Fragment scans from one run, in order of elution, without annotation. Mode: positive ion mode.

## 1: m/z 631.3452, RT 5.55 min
++++ > 50 %: 133.085,263.136 | +++ 20–50 %: 177.111,202.084,240.093,257.123,269.141,299.141,352.199,401.123,437.230,517.258,569.312,613.312

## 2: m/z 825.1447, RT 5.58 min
++++ > 50 %: 133.085,155.070,177.111 | +++ 20–50 %: 113.061,134.092,173.077,175.093,221.138,327.197,481.235,482.274,595.326 | ++ 5–20 %: 393.201,552.318

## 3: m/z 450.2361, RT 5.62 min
++++ > 50 %: 430.327 | +++ 20–50 %: 325.151,431.330 | ++ 5–20 %: 110.070,128.071,156.075,156.101,161.132,250.111,255.213,273.219,326.153,408.309,432.329

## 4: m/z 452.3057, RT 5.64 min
++++ > 50 %: 325.151,452.307 | +++ 20–50 %: 110.071,156.076,326.156,406.295,431.332 | ++ 5–20 %: 95.060,120.080,160.069,294.130,295.144,310.126,432.333

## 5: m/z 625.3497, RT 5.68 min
++++ > 50 %: 344.165,468.243,593.323,622.018,623.029 | +++ 20–50 %: 120.081,177.109,215.140,301.154,302.154,343.162,393.966,469.245,594.323

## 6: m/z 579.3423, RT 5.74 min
++++ > 50 %: 133.086 | +++ 20–50 %: 102.066,177.108,187.100,195.115,291.965,340.145,345.127,414.145,456.238 | ++ 5–20 %: 149.058,328.148,437.233,577.332

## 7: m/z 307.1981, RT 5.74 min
++++ > 50 %: 122.096,182.115 | ++ 5–20 %: 63.963,124.079,143.105,148.982,164.106,179.080,180.098,183.119,233.148,245.155,247.177,248.186

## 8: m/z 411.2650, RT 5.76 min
++++ > 50 %: 411.267 | +++ 20–50 %: 131.084,263.078,264.089 | ++ 5–20 %: 100.993,248.154,273.038,280.139,283.142,313.135,327.165,331.227,351.247,393.082

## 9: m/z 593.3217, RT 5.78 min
++++ > 50 %: 300.179 | +++ 20–50 %: 299.170,345.174,470.256,593.318 | ++ 5–20 %: 124.079,166.086,301.181,346.181,424.255,425.260,426.266,468.239,471.262

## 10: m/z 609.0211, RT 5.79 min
++++ > 50 %: 133.083,317.146 | +++ 20–50 %: 102.067,131.064,144.077,159.101,177.111,180.101,287.140,303.171,318.143,347.152,482.233,563.171

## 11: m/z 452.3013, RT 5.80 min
++++ > 50 %: 110.070,156.073,452.304 | +++ 20–50 %: 325.152,406.298 | ++ 5–20 %: 135.073,145.098,161.064,206.079,227.174,273.148,407.308,429.446,431.331

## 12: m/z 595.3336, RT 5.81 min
++++ > 50 %: 300.174,345.172,470.254 | +++ 20–50 %: 299.168,301.179,425.256,471.252,593.316,595.333 | ++ 5–20 %: 180.098,285.152,346.175,469.248,472.261

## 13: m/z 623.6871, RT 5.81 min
++++ > 50 %: 622.015 | ++ 5–20 %: 102.067,133.085,155.096,177.108,221.132,263.137,309.181,405.208,415.974,422.233,468.238,539.994,622.122

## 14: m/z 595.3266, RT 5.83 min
++++ > 50 %: 300.173,345.169,470.249,595.328 | +++ 20–50 %: 299.164,468.228,471.256,593.316 | ++ 5–20 %: 124.080,301.171,338.128,346.175,425.246,472.256

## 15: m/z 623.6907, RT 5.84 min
++++ > 50 %: 622.008 | ++ 5–20 %: 113.058,124.075,133.082,168.091,283.092,289.935,374.093,413.973,422.228,425.269,539.985,558.011,593.320

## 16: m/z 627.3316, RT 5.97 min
++++ > 50 %: 150.090,291.166 | +++ 20–50 %: 136.072,166.085,168.100,273.155,275.173,292.169,293.181 | ++ 5–20 %: 194.076,196.094,231.143,276.131,468.247

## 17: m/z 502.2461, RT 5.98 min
++++ > 50 %: 345.141 | +++ 20–50 %: 346.140 | ++ 5–20 %: 113.032,146.076,166.050,169.085,177.112,215.060,215.134,236.130,240.056,359.162,382.327,382.354

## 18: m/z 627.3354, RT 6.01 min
++++ > 50 %: 275.174,291.167 | +++ 20–50 %: 120.082,150.093,155.071,166.085,168.096,233.170,273.155,275.133,292.177,293.184,309.173,438.229

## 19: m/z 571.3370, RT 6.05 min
++++ > 50 %: 133.087 | +++ 20–50 %: 144.079,146.095,148.075,155.101,177.113,188.106,571.332 | ++ 5–20 %: 102.070,124.084,137.062,323.177,447.253,484.232

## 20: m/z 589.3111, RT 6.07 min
++++ > 50 %: 297.127,464.223 | +++ 20–50 %: 299.143,465.228,466.239,589.310 | ++ 5–20 %: 133.087,144.078,146.096,166.094,298.132,300.147,404.206,467.242

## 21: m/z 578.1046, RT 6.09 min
++++ > 50 %: 102.067,133.089,422.243 | +++ 20–50 %: 124.081,131.071,146.097,155.101,177.116,190.123,240.121,329.186,393.216,423.257,436.182

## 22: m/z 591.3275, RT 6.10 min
++++ > 50 %: 464.227,466.242 | +++ 20–50 %: 133.090,297.129,299.144,465.232,467.245,591.328 | ++ 5–20 %: 102.070,124.083,155.102,177.116,300.152,589.310

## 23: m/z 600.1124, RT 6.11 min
++++ > 50 %: 133.089,177.116 | +++ 20–50 %: 102.071,124.083,131.071,144.081,146.095,299.142 | ++ 5–20 %: 152.064,166.092,188.111,210.118,221.139,233.078

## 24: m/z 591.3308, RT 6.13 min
++++ > 50 %: 466.245 | +++ 20–50 %: 297.132,299.145,464.229,465.232,467.245,591.332 | ++ 5–20 %: 102.070,133.089,177.116,300.151,406.223,421.240,589.316

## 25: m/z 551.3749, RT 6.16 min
++++ > 50 %: 301.199,426.287,551.373 | +++ 20–50 %: 300.191,427.290 | ++ 5–20 %: 166.090,299.185,302.201,424.267,425.275,428.290,549.359 | + ≤ 5 %: 122.101,259.192

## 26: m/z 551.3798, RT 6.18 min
++++ > 50 %: 300.193,301.201,426.291,551.380 | +++ 20–50 %: 299.188,425.280,427.296 | ++ 5–20 %: 136.116,166.097,302.203,424.272,428.299,549.366,549.453

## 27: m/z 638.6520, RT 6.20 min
++++ > 50 %: 133.092,291.180 | +++ 20–50 %: 102.073,144.081,159.101,166.100,168.112,177.118,395.209 | ++ 5–20 %: 124.084,131.072,146.101,188.112,275.187

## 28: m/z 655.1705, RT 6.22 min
++++ > 50 %: 102.073,124.086,133.093,177.121 | +++ 20–50 %: 144.084,146.102,155.105 | ++ 5–20 %: 111.075,166.097,168.117,188.112,210.124,221.149,232.146

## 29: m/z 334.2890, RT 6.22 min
++++ > 50 %: 242.223,334.289 | +++ 20–50 %: 91.059 | ++ 5–20 %: 116.079,122.112,173.173,178.901,179.012,179.143,203.886,217.913,226.231,242.165,243.225

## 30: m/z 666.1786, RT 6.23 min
++++ > 50 %: 133.092,177.119 | +++ 20–50 %: 102.073,124.086,144.083,146.099 | ++ 5–20 %: 117.096,131.077,134.094,155.105,166.097,168.111,199.136,221.146

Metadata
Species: Homo sapiens
Instrument: maXis
Study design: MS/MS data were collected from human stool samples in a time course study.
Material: stool
Method: maXis instrument, MS/MS
Title: Human Stool Study from Human Stool
Repository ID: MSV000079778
